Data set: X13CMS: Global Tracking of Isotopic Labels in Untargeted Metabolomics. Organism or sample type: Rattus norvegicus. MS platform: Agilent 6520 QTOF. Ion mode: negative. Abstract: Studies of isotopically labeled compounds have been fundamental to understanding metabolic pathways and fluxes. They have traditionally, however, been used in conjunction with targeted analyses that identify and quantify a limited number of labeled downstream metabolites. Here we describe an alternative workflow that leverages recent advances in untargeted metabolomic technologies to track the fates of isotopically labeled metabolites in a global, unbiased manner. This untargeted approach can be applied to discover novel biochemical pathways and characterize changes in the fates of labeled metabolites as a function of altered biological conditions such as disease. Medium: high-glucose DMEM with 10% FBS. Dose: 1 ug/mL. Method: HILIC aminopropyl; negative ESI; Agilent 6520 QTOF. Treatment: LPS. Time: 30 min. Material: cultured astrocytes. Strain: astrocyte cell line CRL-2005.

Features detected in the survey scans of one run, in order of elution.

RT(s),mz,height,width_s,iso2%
1720,143.009,3.9e3,15,-
1723,283.028,4.0e3,74,-
1724,221.053,2.7e3,79,-
1726,256.989,2.5e3,15,-
1732,342.117,4.0e3,59,-
1743,291.090,2.4e3,49,-
1743,258.982,2.3e3,21,-
1747,245.044,2.7e3,46,-
1756,143.011,3.5e3,14,-
1757,285.098,3.5e3,94,-
1765,143.010,3.6e3,12,-
1766,185.080,2.8e3,19,-
1766,281.105,2.9e3,90,-
1770,158.990,5.8e3,82,-
1771,143.013,3.7e3,10,-
1771,405.087,2.3e3,61,-
1772,190.070,2.7e3,72,-
1775,217.079,4.2e3,78,-
1775,239.065,2.3e3,77,-
1779,389.114,4.9e3,62,-
1782,145.061,3.1e3,10,-
1784,196.055,3.3e3,73,-
1793,143.016,3.8e3,22,-
1806,287.050,3.3e3,31,-
1812,143.020,4.0e3,10,-
1812,176.045,2.3e3,104,-
1816,258.983,2.8e3,117,-
1818,281.246,2.8e3,534,-
1820,271.084,2.6e3,125,-
1824,158.995,4.1e3,22,-
1827,266.086,2.7e3,77,-
1829,143.020,3.8e3,31,-
1831,120.013,2.3e3,12,-
1833,156.002,3.5e3,376,-
1840,256.990,2.8e3,22,-
1840,185.077,2.4e3,135,-
1845,247.039,2.8e3,230,-
1847,68.996,3.6e3,327,-
1848,308.098,1.0e4,74,-
1855,252.971,3.5e3,16,-
